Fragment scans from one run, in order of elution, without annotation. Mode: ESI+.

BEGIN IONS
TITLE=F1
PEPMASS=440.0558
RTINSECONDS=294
134.1170 5
150.1419 4
157.1001 4
166.1283 4
183.1066 4
189.1790 5
221.1143 4
222.1333 4
230.1579 4
235.9631 4
237.1077 4
242.0260 4
345.2044 5
361.2201 4
373.2385 4
386.2588 4
409.2332 4
411.1232 4
424.2639 4
425.2612 4
426.2686 6
428.1701 5
428.2758 4
436.7008 4
437.2305 12
438.2329 7
438.3406 6
440.0553 100
END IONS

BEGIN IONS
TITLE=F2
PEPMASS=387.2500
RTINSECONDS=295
107.0877 5
132.9995 8
137.0595 5
143.0356 7
143.0879 5
145.1113 5
147.1145 5
149.0204 5
149.1196 4
159.0374 5
203.1247 5
204.0303 6
219.1628 5
227.0385 5
231.2130 5
250.1665 5
274.1954 6
277.1456 6
281.2016 5
329.2340 5
340.2132 5
367.1094 5
367.2962 5
369.2360 5
370.6712 8
371.2346 5
385.1216 5
387.2500 100
END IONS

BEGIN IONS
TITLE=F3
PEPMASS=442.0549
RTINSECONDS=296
121.0301 6
124.0565 5
135.1306 5
161.0639 7
173.1277 6
195.1118 6
211.1053 8
236.9087 6
238.1660 6
257.1862 6
281.0750 5
323.1930 6
335.1965 5
363.1856 6
371.4073 5
372.2245 6
379.2209 5
380.2484 6
393.9224 6
394.1357 5
406.2478 5
409.2575 5
424.2628 7
425.2588 7
439.2414 5
439.3028 7
440.0537 40
442.0552 100
END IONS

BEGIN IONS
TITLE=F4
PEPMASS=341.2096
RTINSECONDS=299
70.1015 4
111.0437 8
133.1030 4
137.0600 6
137.1390 4
138.0622 6
154.9887 4
159.0704 4
159.1256 5
177.1278 4
181.1197 4
213.1662 4
214.1609 6
231.1766 6
249.1849 9
263.1271 4
269.1290 4
270.2989 4
277.1801 100
278.1845 25
278.2204 4
295.1881 9
313.0685 5
313.0931 4
321.2433 4
323.1973 6
339.2481 12
341.2064 34
END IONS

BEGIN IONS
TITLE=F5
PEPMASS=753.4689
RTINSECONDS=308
133.0867 6
191.1080 5
257.1520 7
257.1766 6
263.2009 5
285.1830 7
301.1706 5
303.1935 100
304.1999 22
305.1731 5
306.1775 5
353.0791 5
376.2276 5
377.2279 5
387.2646 8
449.2956 6
473.2676 42
474.2654 7
475.2747 9
476.0345 21
476.2733 5
477.0442 6
477.2448 14
477.2755 11
482.1603 5
518.6539 6
532.2087 5
748.8336 5
END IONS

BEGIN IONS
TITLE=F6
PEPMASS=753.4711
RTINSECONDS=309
113.0217 3
175.1074 3
243.0983 3
257.1498 4
289.1483 3
300.1907 3
303.1919 100
304.1957 22
305.2019 6
305.3321 3
318.2398 4
365.1998 6
401.8843 3
423.2669 3
430.2672 3
440.0671 4
455.3200 3
457.2709 3
473.2663 36
474.2632 10
475.2648 10
476.0266 7
476.0731 3
477.2459 10
477.2940 6
478.0270 13
517.2496 3
657.4743 3
END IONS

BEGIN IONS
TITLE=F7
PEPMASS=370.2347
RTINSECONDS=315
105.0689 7
155.0650 7
161.1344 7
168.0907 8
185.1257 6
205.1201 7
211.0921 16
219.2127 6
222.0382 7
227.1462 10
229.1539 6
254.2458 7
257.2337 10
258.9119 6
293.2125 23
295.0276 7
303.2001 19
304.2045 9
305.2100 8
306.2328 8
316.0531 8
327.0735 9
344.2398 7
345.1819 7
351.2728 10
356.0685 6
368.2567 13
370.2326 100
END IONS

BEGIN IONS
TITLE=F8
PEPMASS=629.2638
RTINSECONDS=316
163.1080 6
170.9745 5
181.0977 5
242.2921 7
248.1279 6
257.1484 11
288.9077 5
303.1920 100
304.1989 12
318.1258 5
321.2174 6
328.0794 5
347.2605 6
349.0594 52
349.2172 10
350.0607 22
353.2244 5
371.1920 6
371.2457 6
424.8849 6
443.1483 5
445.3543 6
467.1994 5
470.8580 6
548.9875 6
577.8669 5
626.4052 5
627.3654 6
END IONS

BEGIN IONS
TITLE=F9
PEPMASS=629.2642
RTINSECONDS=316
141.1475 3
165.1347 3
167.0657 5
210.9086 3
227.1494 4
234.7695 3
260.2040 4
295.1475 3
299.1158 4
303.1928 100
304.1945 16
305.0503 3
305.1973 5
321.2034 3
349.0586 48
349.2152 3
350.0593 4
351.0624 6
352.9144 4
353.2322 4
367.0788 3
377.1891 3
435.2465 4
491.2159 3
530.3463 4
581.2434 4
627.2626 4
627.3835 4
END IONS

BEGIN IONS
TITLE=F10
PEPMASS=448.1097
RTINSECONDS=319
125.1069 5
135.1189 4
167.0065 5
167.0862 5
183.0557 5
185.0987 5
191.0941 5
226.9506 5
276.1228 5
286.7036 5
315.0812 5
410.1265 23
411.1289 6
411.2804 5
412.1222 29
413.1284 9
414.1331 8
416.3253 5
419.1787 7
419.2072 5
427.3208 5
430.2999 6
442.5330 6
445.1404 5
445.2564 8
446.1017 59
446.3318 6
448.1111 100
END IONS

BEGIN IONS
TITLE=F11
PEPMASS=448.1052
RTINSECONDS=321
96.0462 2
137.0981 3
168.1551 2
179.0815 2
187.0527 3
200.1688 2
201.1618 2
225.1233 4
225.1501 3
229.1507 2
231.0522 3
243.0947 3
378.1010 2
386.2619 2
399.0920 3
410.1271 32
411.1317 7
411.2757 2
412.1239 18
413.1326 5
413.1866 2
414.1396 10
426.2350 3
445.2530 13
446.1016 73
446.2718 3
446.3720 3
448.1049 100
END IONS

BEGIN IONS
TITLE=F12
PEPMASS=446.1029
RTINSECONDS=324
125.1347 4
139.1146 5
145.0997 7
157.0635 4
159.1164 7
198.1022 4
213.1247 6
218.2326 5
225.0517 4
241.0793 4
287.2480 5
344.1509 4
365.1936 4
370.2493 4
371.2442 4
410.1239 45
410.2210 6
412.1217 23
413.1207 6
428.2423 5
429.3088 5
432.3199 5
443.2371 4
443.2799 6
444.0910 7
444.2294 8
444.2936 9
446.1016 100
END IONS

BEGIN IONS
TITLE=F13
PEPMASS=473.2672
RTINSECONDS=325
137.0177 1
146.1003 1
149.1343 1
151.0797 1
154.0412 1
163.0371 1
172.0534 1
177.1619 1
191.1025 1
223.0953 1
273.0929 1
281.1217 1
329.2559 1
335.1911 1
365.2400 1
377.2416 1
388.9424 1
395.3533 1
402.8942 1
407.2232 1
413.2119 1
415.2101 1
440.7562 1
448.7459 1
457.2838 1
470.2847 1
471.2696 1
473.2670 100
END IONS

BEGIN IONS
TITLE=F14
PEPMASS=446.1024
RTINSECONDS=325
115.0083 6
117.0681 7
135.1191 7
147.1146 7
171.1172 6
186.1046 6
211.1833 6
235.1723 8
278.8842 7
288.3200 6
319.1659 7
335.2038 6
348.2762 6
365.2780 7
374.1541 6
403.2897 7
404.3437 7
410.1241 13
410.1592 6
412.1271 8
417.2953 7
432.3261 100
433.2897 11
443.2553 7
443.3584 8
444.0749 17
444.3092 7
446.0966 46
END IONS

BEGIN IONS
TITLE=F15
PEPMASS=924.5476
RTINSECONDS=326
167.0838 2
287.0645 2
429.2443 2
442.0468 4
446.0901 3
447.2297 3
467.2130 4
472.5182 2
473.1170 2
473.2654 100
474.2696 40
475.2704 6
475.9703 3
476.0328 25
477.0372 3
477.2834 3
478.0312 26
479.0289 2
480.0158 8
495.3148 2
507.3238 2
536.2974 3
555.1503 3
564.1127 3
870.5719 4
922.0112 13
922.5983 3
923.0071 3
END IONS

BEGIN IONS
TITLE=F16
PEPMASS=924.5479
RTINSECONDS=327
185.0936 7
215.9728 6
329.2416 7
372.2209 7
388.2248 7
442.0630 13
443.2755 6
444.0830 7
449.1070 7
469.2843 8
471.2174 6
473.2643 100
474.2695 39
475.2891 21
476.0351 20
477.0231 6
478.0291 13
479.0349 6
480.0338 8
499.3567 8
525.1223 6
532.3348 11
589.3373 6
786.1733 6
791.0070 6
875.5110 6
922.0057 39
923.0029 22
END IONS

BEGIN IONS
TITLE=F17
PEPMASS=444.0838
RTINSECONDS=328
147.1171 3
176.1148 4
185.1315 3
201.1757 3
211.1170 4
227.1857 4
254.9989 4
257.1162 4
283.1707 8
308.2355 3
336.0680 4
336.1702 3
363.1404 4
370.0245 4
372.1330 8
374.1490 3
408.1140 11
409.2699 3
410.1156 5
410.2729 3
423.3369 3
424.2176 3
425.1976 3
428.3381 3
441.2937 5
442.0718 24
442.2746 4
444.0823 100
END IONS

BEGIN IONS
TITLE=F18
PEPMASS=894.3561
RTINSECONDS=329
133.9813 4
305.1446 5
355.9755 6
403.2840 8
408.1123 10
409.1250 5
412.1006 5
442.0665 10
443.0684 9
443.1325 6
444.0826 37
445.0956 9
446.0820 42
447.0872 11
448.0963 7
472.3091 5
473.2668 100
474.2693 30
475.1780 6
475.2661 5
487.1633 5
510.1983 9
551.2382 5
558.3292 5
678.2542 5
758.6072 5
853.0544 5
894.3459 5
END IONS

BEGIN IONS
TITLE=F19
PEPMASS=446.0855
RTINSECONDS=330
104.0639 1
132.1014 1
156.0977 1
181.1113 2
186.0909 1
209.2071 1
229.0698 1
252.1690 1
329.1979 2
372.1318 10
373.1355 2
374.1303 2
376.2275 1
381.2517 2
390.3483 1
408.1103 19
409.1121 4
410.1093 9
411.1087 3
412.1091 2
417.3172 1
432.3268 14
442.3030 1
443.0776 2
443.3546 2
444.0846 81
444.3125 2
446.0855 100
END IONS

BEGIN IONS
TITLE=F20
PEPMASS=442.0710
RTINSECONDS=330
110.1004 11
159.0399 11
162.1363 11
215.1078 13
221.1202 13
223.8418 11
232.9742 14
233.1656 11
237.1689 14
241.1909 11
253.9828 13
254.9953 12
284.1791 12
294.2492 12
296.2527 13
334.1916 11
369.1748 13
371.1655 11
372.1347 23
408.1124 100
408.1631 11
409.1078 17
409.2332 13
422.1540 11
425.2451 12
440.0571 19
440.3088 12
442.0692 66
END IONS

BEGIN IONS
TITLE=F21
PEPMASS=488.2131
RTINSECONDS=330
120.0815 19
121.0838 6
123.1110 7
145.0511 6
155.0641 100
156.0673 19
157.0612 7
159.0826 6
175.0178 7
199.1488 6
217.1614 6
233.1716 7
246.2012 5
254.1064 5
264.1281 5
306.1681 6
359.2081 6
375.6873 5
398.9735 5
404.2891 5
414.1207 5
428.2511 5
428.8360 5
437.2997 5
443.4964 6
459.9991 5
486.2325 5
486.3228 5
END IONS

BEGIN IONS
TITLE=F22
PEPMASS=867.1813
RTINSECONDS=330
159.0450 2
227.2664 2
244.9352 2
372.1321 11
373.1367 3
374.1335 3
385.2310 2
408.1098 15
408.2797 3
409.1109 6
410.1034 11
411.1151 3
434.6615 2
441.0632 3
442.0717 14
443.0691 5
444.0847 76
444.1679 3
445.0889 21
445.2311 2
446.0838 100
447.0878 29
447.2448 3
448.0827 23
449.0841 9
473.2700 4
478.3098 2
511.2032 2
END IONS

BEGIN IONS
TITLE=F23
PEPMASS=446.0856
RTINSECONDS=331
107.0856 1
158.0478 1
194.1346 1
226.9546 1
353.7224 1
358.1559 1
372.1318 6
373.1406 1
374.1272 2
374.2156 1
381.3161 1
382.6928 1
384.2514 2
400.8796 1
401.2647 1
408.1115 13
408.2516 1
409.1121 5
410.1089 7
411.1104 1
412.1098 2
425.0741 1
432.3225 7
443.0603 3
443.2312 1
444.0871 80
444.3161 2
446.0852 100
END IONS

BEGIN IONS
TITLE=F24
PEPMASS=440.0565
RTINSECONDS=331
121.0629 5
139.0562 6
157.0413 6
165.9848 5
167.1095 6
181.0417 6
189.1243 7
191.8348 6
195.0784 7
201.0908 5
213.0844 6
244.2227 7
269.1676 5
285.1494 7
296.7942 5
312.1004 5
340.2352 5
348.2055 5
378.6940 5
392.0739 9
394.0790 6
395.2028 7
401.2144 7
408.1132 6
421.3000 5
423.3227 8
437.3151 5
440.0556 100
END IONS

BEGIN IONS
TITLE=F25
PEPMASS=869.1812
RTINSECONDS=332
266.0623 6
372.1293 13
373.1301 6
374.1302 5
385.1717 4
408.1124 21
409.1173 7
410.1099 17
411.1162 6
412.1056 5
414.2803 4
440.0550 10
441.0663 6
442.0580 31
443.0494 14
444.0865 63
445.0533 6
445.0893 16
446.0848 100
447.0889 46
447.2495 5
448.0806 62
448.2596 6
449.0857 13
450.0770 10
452.2951 6
470.3017 5
673.6135 5
END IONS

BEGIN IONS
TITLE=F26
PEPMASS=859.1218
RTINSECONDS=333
407.2672 1
408.1096 2
409.1163 1
440.0567 95
441.0596 20
441.2970 1
442.0535 100
443.0563 20
444.0520 25
445.0479 6
445.0833 2
446.0831 6
END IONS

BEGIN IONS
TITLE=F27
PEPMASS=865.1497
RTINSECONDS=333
327.1937 2
363.7431 2
372.1343 3
408.1196 3
409.1220 3
410.1102 3
416.4052 2
417.2948 2
440.0562 35
441.0561 17
442.0531 100
442.2942 2
443.0560 26
443.2116 2
444.0511 69
445.0531 21
445.2918 2
446.0505 14
446.0828 18
446.8972 3
447.0846 7
447.2521 4
448.0826 5
449.0850 2
449.2221 2
502.2406 3
608.2230 2
807.4200 2
END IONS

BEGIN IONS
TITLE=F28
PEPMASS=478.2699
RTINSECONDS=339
121.1021 7
139.0442 7
157.0985 5
173.1327 5
177.1325 6
205.1579 6
231.1050 7
240.1096 5
255.2080 5
257.1312 6
289.2141 5
302.2069 5
333.0827 6
340.1870 13
341.1971 8
351.3122 5
415.0455 5
435.3000 7
437.2160 7
441.0563 7
442.0634 11
444.0605 9
445.0703 5
463.2793 14
476.0317 5
476.2690 5
476.3530 6
478.2681 100
END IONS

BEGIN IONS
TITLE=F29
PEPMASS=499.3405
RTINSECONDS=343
166.9938 10
221.0522 8
269.2240 8
274.1570 8
344.2181 8
346.7293 10
351.2158 9
371.2078 9
373.2886 9
389.2445 9
390.0654 8
403.2177 8
421.2271 13
422.2400 11
459.8445 10
461.3434 8
466.3144 18
476.3385 17
476.8385 9
477.2748 9
477.3335 12
479.3522 8
488.5121 9
496.3008 9
497.2543 16
497.3189 15
497.3698 14
499.3368 100
END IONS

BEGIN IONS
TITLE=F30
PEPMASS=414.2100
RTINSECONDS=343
113.0687 7
119.0875 7
173.0780 6
185.0989 6
216.0871 12
218.0978 6
232.0276 10
244.1124 10
255.2123 7
256.1218 14
271.2091 7
282.1367 7
284.1471 9
298.1685 11
299.1607 10
308.1793 7
323.1786 6
336.1771 8
352.2831 7
358.2952 6
370.2232 14
374.2349 8
381.3080 9
394.2896 7
397.2127 7
399.3175 10
399.3473 7
414.2097 100
END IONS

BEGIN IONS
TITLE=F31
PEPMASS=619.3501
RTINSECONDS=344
143.0617 6
149.1366 10
150.0638 6
203.0849 7
211.1282 6
215.1340 7
236.1954 7
281.0781 6
287.6815 7
318.2219 6
321.2341 7
362.0675 7
362.2531 7
390.2271 7
391.2385 9
399.3272 6
435.2225 13
468.2669 7
470.2885 9
481.3198 8
502.3013 8
530.3006 36
531.3047 22
532.3060 10
579.3175 6
587.3046 6
617.3668 15
619.3489 100
END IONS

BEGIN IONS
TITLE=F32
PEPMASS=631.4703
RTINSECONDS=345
133.1027 8
153.0917 7
176.0961 7
177.1062 8
179.1082 7
208.1321 6
209.1351 7
211.1109 7
259.3221 7
269.1283 11
270.1183 7
287.1486 8
317.2181 6
325.2062 6
327.2302 100
328.2325 35
344.2179 7
346.2439 7
377.2263 7
396.2436 6
397.2305 7
412.7061 7
420.2305 7
476.8345 7
521.3665 7
557.3602 7
589.2950 7
629.3998 7
END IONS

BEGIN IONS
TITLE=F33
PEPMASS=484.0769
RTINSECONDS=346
165.0943 6
176.1329 5
183.1142 11
191.9696 6
199.1175 5
203.1160 6
211.1512 6
218.0829 5
228.0858 7
231.1068 5
248.2125 5
262.1557 6
281.1879 5
290.2791 5
303.1416 5
309.1297 5
372.2408 5
379.1777 6
389.2047 5
441.2904 5
446.1057 8
448.0974 12
449.1017 8
450.0934 14
481.1465 5
482.0779 58
482.2952 8
484.0761 100
END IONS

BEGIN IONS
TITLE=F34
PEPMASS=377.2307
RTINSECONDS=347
115.0145 4
142.0922 6
144.0987 5
147.0830 5
181.0789 6
189.1296 4
199.1736 8
219.1148 4
221.1555 6
229.1810 7
232.1880 6
243.9519 4
255.2048 4
279.1596 5
286.2521 5
293.2124 6
301.2288 5
305.2099 5
317.1860 5
317.2108 4
333.1699 4
339.1929 5
339.3032 4
345.1929 4
357.2936 4
365.1596 4
373.2265 4
377.2285 100
END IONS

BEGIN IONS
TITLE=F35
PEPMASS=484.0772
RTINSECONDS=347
119.0830 6
166.0768 5
182.0656 6
253.1871 4
259.0943 5
269.1934 5
304.9840 4
360.2106 5
368.2699 5
404.1165 5
409.3131 8
418.8973 5
422.2843 6
428.3246 4
446.1023 17
447.1223 6
448.1009 20
449.1059 8
450.0909 10
464.0134 7
464.2453 4
473.7985 5
481.2956 10
482.0798 70
482.2618 4
482.2911 9
482.3498 4
484.0765 100
END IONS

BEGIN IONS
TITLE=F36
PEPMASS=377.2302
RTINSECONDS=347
129.0658 3
153.1285 3
158.9594 3
171.1199 4
177.1590 4
198.9743 3
209.1493 4
225.1264 3
234.1660 3
277.1816 3
277.2148 4
281.0978 3
295.0378 3
299.1947 3
300.1764 4
301.1459 3
317.2083 3
325.9922 3
329.0712 3
339.2005 3
342.2637 3
345.2054 3
360.0218 3
360.1501 3
361.0343 3
375.2497 4
375.3244 3
377.2288 100
END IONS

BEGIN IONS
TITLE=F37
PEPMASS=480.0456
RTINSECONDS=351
123.1161 11
131.0831 7
133.1071 7
157.1083 7
159.0758 8
165.0920 15
199.1097 9
257.1215 9
283.1764 7
308.2134 14
366.2551 7
371.1111 8
380.8724 7
413.2715 7
425.3376 8
426.3435 8
442.0701 20
443.3518 35
444.0710 10
461.2643 18
462.2747 12
467.3193 8
472.4650 7
477.2228 8
477.3006 9
478.0441 38
478.2625 8
480.0437 100
END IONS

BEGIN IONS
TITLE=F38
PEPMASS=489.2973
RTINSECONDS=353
107.0876 4
154.0509 3
159.0825 3
173.1354 3
183.1143 4
189.0996 4
193.0741 3
211.1353 3
283.1805 3
289.0668 3
304.2687 3
338.6989 3
356.9553 3
399.8362 4
403.2692 4
406.1796 3
406.2636 4
438.1862 4
445.3043 4
458.1772 3
472.3446 3
474.1973 3
485.7958 5
486.2231 3
486.2952 4
487.0851 4
487.3372 4
489.2976 100
END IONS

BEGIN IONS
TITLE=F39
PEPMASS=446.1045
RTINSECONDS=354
408.1156 1
410.1263 37
411.1295 7
411.9870 1
412.1233 24
413.1281 4
414.1221 1
427.2469 1
443.3107 1
444.0659 1
446.1046 100
END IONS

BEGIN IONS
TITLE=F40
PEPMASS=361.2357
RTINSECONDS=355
135.1164 7
138.1355 7
142.0757 6
155.1398 6
157.0438 6
165.0901 8
177.1618 5
195.1228 5
198.0913 6
233.0714 6
241.0920 7
260.1109 6
283.2105 7
301.2119 6
305.2520 6
317.1863 6
319.2571 10
320.0383 7
335.2181 7
340.1764 6
343.2477 8
343.3214 9
345.1784 7
347.2556 24
358.8979 6
359.2192 8
359.3074 9
361.2345 100
END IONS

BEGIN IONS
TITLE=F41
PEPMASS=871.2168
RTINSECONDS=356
410.1263 38
411.1288 9
412.1230 27
413.1277 5
414.1201 3
444.0724 1
446.1031 100
447.1060 20
448.1002 95
449.1020 16
450.0977 23
451.1009 5
452.0947 1
END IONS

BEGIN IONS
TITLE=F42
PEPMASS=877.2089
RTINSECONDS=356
345.2335 1
359.1162 1
410.1255 14
411.1291 6
412.1230 35
413.1269 12
414.1208 8
415.1216 3
416.1304 1
446.1011 24
447.1049 9
448.0996 100
449.1021 29
450.0972 92
451.1005 21
452.0946 13
453.0989 3
453.3062 1
454.2501 1
455.2773 1
455.3111 3
518.9949 1
697.2410 1
875.4383 1
END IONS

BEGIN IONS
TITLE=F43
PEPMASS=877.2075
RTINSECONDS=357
278.8872 2
342.9931 1
352.1871 1
356.1269 1
366.2086 1
381.2108 1
410.1272 21
411.1253 9
412.1239 36
412.2856 1
413.1247 9
414.1224 10
415.1213 6
446.1024 26
447.1092 10
447.9321 1
448.0989 100
448.1971 1
449.1029 31
450.0972 77
451.1003 23
451.3075 1
452.0950 10
453.1022 5
455.2772 2
455.3205 2
518.9904 2
547.0265 1
END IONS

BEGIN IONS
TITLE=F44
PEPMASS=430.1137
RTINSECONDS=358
120.0830 8
121.0665 9
121.0893 8
130.0726 8
139.0322 10
145.0667 8
156.0572 8
157.0428 39
157.0613 11
158.0527 19
159.0397 68
160.0410 9
170.1046 8
179.1431 8
198.0695 11
200.0642 35
271.0882 9
309.0583 13
337.0483 19
354.0780 28
395.0940 28
396.0899 100
397.0911 31
398.0867 22
399.0859 9
427.1199 11
428.1153 31
430.1190 9
END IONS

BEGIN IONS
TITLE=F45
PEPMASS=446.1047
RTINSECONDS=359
135.1180 1
159.0860 1
166.1002 1
233.0685 1
255.1321 1
263.2010 1
271.1660 1
282.2137 1
283.2062 1
320.0706 1
371.1581 1
391.0447 1
407.1068 1
408.1191 2
410.1270 35
410.3151 1
411.1291 6
412.1222 16
413.1287 2
414.1248 2
417.2056 1
427.3191 2
443.0753 1
443.2718 1
443.3148 1
444.0667 10
444.3156 1
446.1038 100
END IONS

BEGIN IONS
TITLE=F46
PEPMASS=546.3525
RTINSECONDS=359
107.0918 5
135.0682 6
192.0986 9
200.1637 6
205.1205 6
232.1294 9
263.1721 21
264.1790 12
274.1230 7
277.2119 6
278.8942 7
279.2066 11
282.1602 7
294.1742 10
301.1860 6
336.2246 5
337.2470 5
345.1841 5
349.1751 6
359.1697 11
375.2210 5
380.2950 5
407.1750 5
432.2838 41
433.2878 11
434.3009 10
442.0647 5
546.3521 100
END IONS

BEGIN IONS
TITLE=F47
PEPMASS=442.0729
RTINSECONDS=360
105.0771 1
107.0690 1
121.1034 1
122.0961 1
124.9333 1
153.0891 1
157.0461 1
165.0943 2
216.0571 1
232.9223 1
255.1678 1
299.1864 1
333.0174 1
335.2033 1
336.9944 1
344.1770 1
349.6658 1
365.2737 1
401.2754 1
410.1231 3
423.2295 1
425.3048 2
425.3445 1
427.3206 1
439.3728 2
440.2781 2
440.3700 1
442.0722 100
END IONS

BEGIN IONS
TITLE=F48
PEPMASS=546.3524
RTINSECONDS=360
128.1092 6
148.0741 3
168.0981 6
178.0818 5
184.0741 3
192.0981 6
210.1510 4
220.1115 3
220.9306 3
232.1318 3
233.1623 3
263.1731 15
264.1781 4
272.1298 5
291.1680 5
293.1839 7
305.1544 3
374.2075 3
405.1693 3
430.1015 3
432.2799 29
433.2843 9
471.7522 3
480.0452 3
481.0374 3
504.0454 4
544.3352 3
546.3519 100
END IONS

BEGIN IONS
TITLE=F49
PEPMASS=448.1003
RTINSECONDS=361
135.1189 6
137.1316 6
149.1000 7
158.1027 7
163.1538 6
172.1158 6
175.0782 6
183.1492 6
187.0175 7
191.0610 8
198.1248 7
207.0511 6
238.2578 6
269.1086 7
317.1790 6
334.6826 6
359.1993 7
364.3084 7
392.1308 7
398.1786 7
410.2863 6
412.1482 7
420.0115 11
431.2701 7
445.0713 29
446.0656 100
446.3085 10
448.0974 36
END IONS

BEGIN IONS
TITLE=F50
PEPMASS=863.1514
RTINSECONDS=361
304.9771 1
367.2234 1
410.1257 1
413.5025 1
419.2518 1
440.2794 1
441.2948 1
442.0716 94
443.0739 27
444.0688 100
444.3018 1
445.0693 20
445.2570 2
446.0663 24
447.0723 4
447.1101 2
447.2627 1
448.0619 3
448.0952 2
449.3207 1
450.1288 2
508.8390 1
859.5398 3
860.5384 3
861.5354 2
END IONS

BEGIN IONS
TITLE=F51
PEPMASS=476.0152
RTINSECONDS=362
157.1109 4
173.0908 3
179.0737 3
203.1783 3
209.1216 3
209.1465 3
219.1773 3
235.1413 3
245.1062 3
273.2239 3
303.1104 3
313.9482 3
314.2268 3
318.2109 3
331.2260 3
333.0428 3
387.0839 3
396.3582 3
409.3132 3
430.3325 3
435.1008 4
440.0581 4
442.0745 3
443.3435 3
473.3061 6
474.0168 63
474.0974 3
476.0132 100
END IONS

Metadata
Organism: Cyanobacteria
Mass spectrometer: maXis
Preparation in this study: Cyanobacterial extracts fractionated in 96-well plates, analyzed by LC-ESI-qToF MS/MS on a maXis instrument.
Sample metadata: method: LC-ESI-qToF MS/MS, maXis
Title: Cyanobacteria
